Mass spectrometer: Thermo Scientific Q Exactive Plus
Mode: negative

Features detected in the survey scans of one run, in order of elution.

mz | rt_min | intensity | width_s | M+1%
959.508 | 10.22 | 4.2e5 | 3 | 45
452.302 | 10.23 | 9.3e4 | 3 | 23
547.295 | 10.24 | 1.0e5 | 4 | 35
262.621 | 10.24 | 3.0e5 | 3 | 30
381.228 | 10.25 | 5.5e5 | 5 | 23
373.187 | 10.25 | 3.4e5 | 5 | 18
146.966 | 10.26 | 5.6e5 | 5 | -
258.117 | 10.27 | 4.6e5 | 4 | 13
501.210 | 10.27 | 4.0e5 | 3 | 24
513.344 | 10.27 | 1.9e5 | 6 | 34
450.298 | 10.28 | 1.2e5 | 7 | -
464.302 | 10.29 | 4.6e5 | 3 | 30
511.328 | 10.29 | 3.5e5 | 4 | 32
460.271 | 10.29 | 8.2e4 | 3 | 28
1003.536 | 10.30 | 3.4e5 | 3 | 50
429.195 | 10.32 | 4.2e5 | 4 | 24
421.260 | 10.32 | 3.8e5 | 3 | 26
485.185 | 10.32 | 3.5e5 | 4 | 23
467.265 | 10.32 | 2.9e5 | 4 | 24
163.040 | 10.32 | 2.3e5 | 5 | 11
146.966 | 10.33 | 5.5e5 | 2 | -
512.269 | 10.33 | 1.3e5 | 4 | 27
539.323 | 10.33 | 8.0e4 | 4 | 27
499.328 | 10.34 | 1.4e5 | 3 | 30
497.349 | 10.34 | 4.1e5 | 3 | 29
384.251 | 10.37 | 2.8e5 | 3 | 20
293.103 | 10.38 | 1.8e5 | 4 | 16
480.297 | 10.38 | 1.2e5 | 4 | 45
272.129 | 10.39 | 1.0e6 | 4 | 18
146.966 | 10.39 | 5.4e5 | 2 | -
1047.564 | 10.39 | 3.1e5 | 3 | 51
625.342 | 10.39 | 1.2e5 | 5 | 41
413.201 | 10.40 | 2.8e5 | 4 | 24
157.123 | 10.40 | 8.4e4 | 4 | -
484.274 | 10.41 | 2.3e5 | 3 | 30
485.222 | 10.42 | 3.7e5 | 4 | 27
381.228 | 10.42 | 2.6e5 | 4 | 22
653.319 | 10.42 | 1.9e5 | 11 | 43
262.621 | 10.42 | 1.1e5 | 4 | 33
481.317 | 10.42 | 9.3e4 | 4 | 31
497.312 | 10.44 | 1.5e5 | 4 | 30
225.113 | 10.44 | 8.5e4 | 6 | 11
660.342 | 10.46 | 2.0e5 | 4 | 40
637.289 | 10.47 | 9.0e4 | 5 | 42
374.201 | 10.47 | 7.6e4 | 3 | -
582.272 | 10.48 | 5.0e5 | 3 | 33
1091.571 | 10.48 | 2.8e5 | 3 | 55
187.861 | 10.48 | 2.7e5 | 92 | -
214.880 | 10.48 | 2.4e5 | 10 | -
1029.616 | 10.48 | 2.0e5 | 2 | 75
599.263 | 10.48 | 1.7e5 | 4 | 32
241.899 | 10.48 | 1.3e5 | 6 | -
614.209 | 10.48 | 1.2e5 | 3 | 35
343.213 | 10.48 | 9.6e4 | 4 | 24
1051.599 | 10.48 | 8.1e4 | 2 | -
216.877 | 10.48 | 7.6e4 | 7 | -
265.145 | 10.49 | 1.3e5 | 4 | 14
178.978 | 10.49 | 1.0e5 | 93 | -
513.290 | 10.50 | 1.4e5 | 4 | -
480.214 | 10.50 | 3.2e5 | 6 | 30
487.237 | 10.51 | 4.9e5 | 4 | 25
329.234 | 10.52 | 1.9e5 | 4 | 20
528.264 | 10.53 | 1.4e5 | 7 | 30
626.355 | 10.54 | 8.0e5 | 3 | 36
411.185 | 10.54 | 1.6e5 | 4 | 26
529.339 | 10.55 | 2.4e5 | 3 | 28
1135.598 | 10.55 | 2.2e5 | 3 | 52
497.349 | 10.56 | 3.2e5 | 4 | 33
453.287 | 10.57 | 3.1e5 | 3 | 29
415.216 | 10.57 | 1.9e5 | 3 | 21
480.297 | 10.57 | 8.7e4 | 3 | -
116.929 | 10.58 | 4.4e5 | 11 | -
698.323 | 10.58 | 1.1e5 | 6 | 45
146.966 | 10.59 | 6.3e5 | 9 | -
481.317 | 10.59 | 9.3e4 | 4 | -
405.264 | 10.59 | 3.2e5 | 3 | 27
473.252 | 10.59 | 9.8e4 | 3 | 32
511.328 | 10.60 | 2.0e5 | 5 | 30
527.323 | 10.60 | 9.5e4 | 7 | 30
485.222 | 10.61 | 2.9e5 | 5 | 30
271.061 | 10.61 | 1.6e5 | 4 | 16
1179.626 | 10.62 | 1.8e5 | 3 | 62
411.239 | 10.63 | 6.4e5 | 3 | 23
428.229 | 10.63 | 1.2e5 | 4 | 22
531.300 | 10.65 | 2.3e5 | 4 | 30
482.230 | 10.65 | 2.0e5 | 7 | 28
441.204 | 10.65 | 1.1e5 | 4 | 47
528.300 | 10.65 | 1.1e5 | 4 | 30
487.237 | 10.67 | 9.0e5 | 4 | 28
379.213 | 10.67 | 8.6e5 | 3 | 22
456.261 | 10.67 | 3.0e5 | 3 | 27
265.145 | 10.67 | 9.6e4 | 4 | 16
570.344 | 10.67 | 1.8e5 | 3 | 41
331.130 | 10.67 | 1.6e5 | 3 | 18
485.185 | 10.68 | 7.8e5 | 4 | 26
387.203 | 10.69 | 5.0e5 | 4 | 20
529.284 | 10.70 | 1.5e5 | 6 | 29
215.129 | 10.71 | 6.1e5 | 3 | 12
599.251 | 10.71 | 8.9e4 | 3 | 33
146.966 | 10.72 | 5.7e5 | 4 | -
484.238 | 10.72 | 7.7e4 | 4 | 23
513.343 | 10.73 | 5.0e5 | 4 | 31
481.317 | 10.73 | 3.2e5 | 3 | 30
357.087 | 10.73 | 1.1e5 | 3 | 17
441.203 | 10.75 | 1.0e5 | 3 | -
313.120 | 10.75 | 9.2e4 | 4 | 25
427.180 | 10.75 | 9.1e4 | 4 | 31
462.286 | 10.76 | 3.5e5 | 3 | 29
327.218 | 10.77 | 1.9e5 | 4 | 18
653.319 | 10.77 | 1.1e5 | 10 | 41
453.286 | 10.77 | 9.6e4 | 4 | 28
146.966 | 10.78 | 6.3e5 | 4 | -
469.281 | 10.79 | 1.0e6 | 3 | 29
116.929 | 10.79 | 4.5e5 | 8 | -
499.328 | 10.79 | 3.3e5 | 3 | -
423.275 | 10.79 | 3.2e5 | 3 | 27
500.323 | 10.80 | 1.4e5 | 2 | 32
522.344 | 10.80 | 1.2e5 | 3 | 31
129.976 | 10.80 | 1.0e5 | 91 | -
331.130 | 10.80 | 1.3e5 | 4 | 18
468.214 | 10.80 | 9.9e4 | 9 | -
395.244 | 10.80 | 8.0e4 | 7 | 23
223.101 | 10.81 | 1.1e5 | 4 | -
411.185 | 10.83 | 6.1e5 | 4 | 25
415.143 | 10.83 | 1.7e5 | 4 | 21
496.274 | 10.83 | 1.1e5 | 3 | 32
449.255 | 10.84 | 1.2e5 | 4 | 28
467.211 | 10.85 | 1.9e5 | 5 | -
493.224 | 10.85 | 1.4e5 | 4 | 28
499.328 | 10.87 | 4.0e5 | 3 | -
115.921 | 10.87 | 9.6e4 | 93 | -
379.213 | 10.87 | 1.5e5 | 3 | 23
519.344 | 10.87 | 1.0e5 | 3 | 31
248.098 | 10.89 | 4.0e5 | 3 | 11
311.093 | 10.89 | 8.6e4 | 3 | -
293.140 | 10.90 | 3.2e5 | 4 | 19
495.333 | 10.90 | 7.8e4 | 5 | 34
527.269 | 10.91 | 2.2e5 | 5 | 28
415.216 | 10.93 | 6.1e5 | 4 | 22
481.317 | 10.93 | 1.4e5 | 6 | 30
315.135 | 10.94 | 3.3e5 | 4 | 21
423.276 | 10.94 | 2.6e5 | 3 | 26
511.286 | 10.96 | 4.2e5 | 3 | 31
446.276 | 10.96 | 1.5e5 | 3 | 24
393.265 | 10.96 | 1.3e5 | 3 | 25
587.288 | 10.96 | 8.1e5 | 3 | 38
465.195 | 10.96 | 9.5e4 | 3 | 31
535.340 | 10.96 | 8.0e4 | 4 | -
116.929 | 10.98 | 4.8e5 | 12 | -
511.328 | 10.98 | 1.9e5 | 7 | -
451.270 | 10.98 | 1.5e5 | 3 | 25
517.284 | 10.98 | 1.4e5 | 3 | 30
401.088 | 10.98 | 7.8e4 | 4 | 19
409.223 | 10.99 | 6.6e5 | 3 | 26
426.214 | 10.99 | 3.5e5 | 3 | 22
513.344 | 10.99 | 2.0e5 | 3 | 38
639.304 | 10.99 | 1.7e5 | 7 | -
448.234 | 10.99 | 1.3e5 | 3 | 29
487.285 | 11.01 | 2.1e5 | 3 | 30
599.251 | 11.01 | 9.3e4 | 5 | 48
371.244 | 11.01 | 7.7e4 | 5 | 23
391.249 | 11.02 | 2.4e5 | 3 | 23
426.196 | 11.03 | 8.9e4 | 3 | 23
101.981 | 11.04 | 1.9e5 | 35 | -
589.293 | 11.04 | 9.1e4 | 8 | -
426.145 | 11.06 | 1.7e5 | 4 | 21
411.185 | 11.06 | 9.5e4 | 4 | -
146.966 | 11.06 | 7.3e5 | 7 | -
423.275 | 11.06 | 6.3e5 | 4 | 27
469.280 | 11.07 | 9.7e5 | 3 | -
315.135 | 11.07 | 4.0e5 | 4 | -
543.255 | 11.07 | 8.1e4 | 2 | -
464.182 | 11.09 | 9.3e5 | 4 | 37
492.258 | 11.09 | 7.2e5 | 6 | 25
831.586 | 11.09 | 3.3e5 | 4 | -
242.176 | 11.09 | 3.3e5 | 4 | -
403.270 | 11.09 | 3.1e5 | 13 | -
743.340 | 11.09 | 1.6e5 | 3 | -
477.274 | 11.09 | 7.9e4 | 5 | -
868.528 | 11.10 | 3.5e5 | 4 | 63
521.273 | 11.10 | 3.2e5 | 4 | -
513.289 | 11.10 | 2.9e5 | 9 | -
995.613 | 11.10 | 2.4e5 | 5 | 75
873.524 | 11.10 | 2.2e5 | 3 | -
84.008 | 11.10 | 1.7e5 | 6 | -
495.332 | 11.10 | 1.6e5 | 4 | -
531.299 | 11.10 | 1.3e5 | 4 | -
248.922 | 11.10 | 1.0e5 | 6 | -
514.339 | 11.10 | 9.6e4 | 3 | -
859.680 | 11.12 | 6.9e5 | 3 | 47
84.009 | 11.12 | 3.4e5 | 5 | -
851.594 | 11.12 | 3.2e5 | 4 | 40
507.205 | 11.12 | 3.1e5 | 5 | 23
113.323 | 11.12 | 2.8e5 | 5 | -
97.438 | 11.12 | 2.8e5 | 5 | -
505.257 | 11.12 | 2.6e5 | 4 | -
101.821 | 11.12 | 2.6e5 | 5 | -
873.660 | 11.12 | 2.1e5 | 3 | -
525.216 | 11.12 | 2.1e5 | 4 | -
415.216 | 11.12 | 1.9e5 | 4 | -
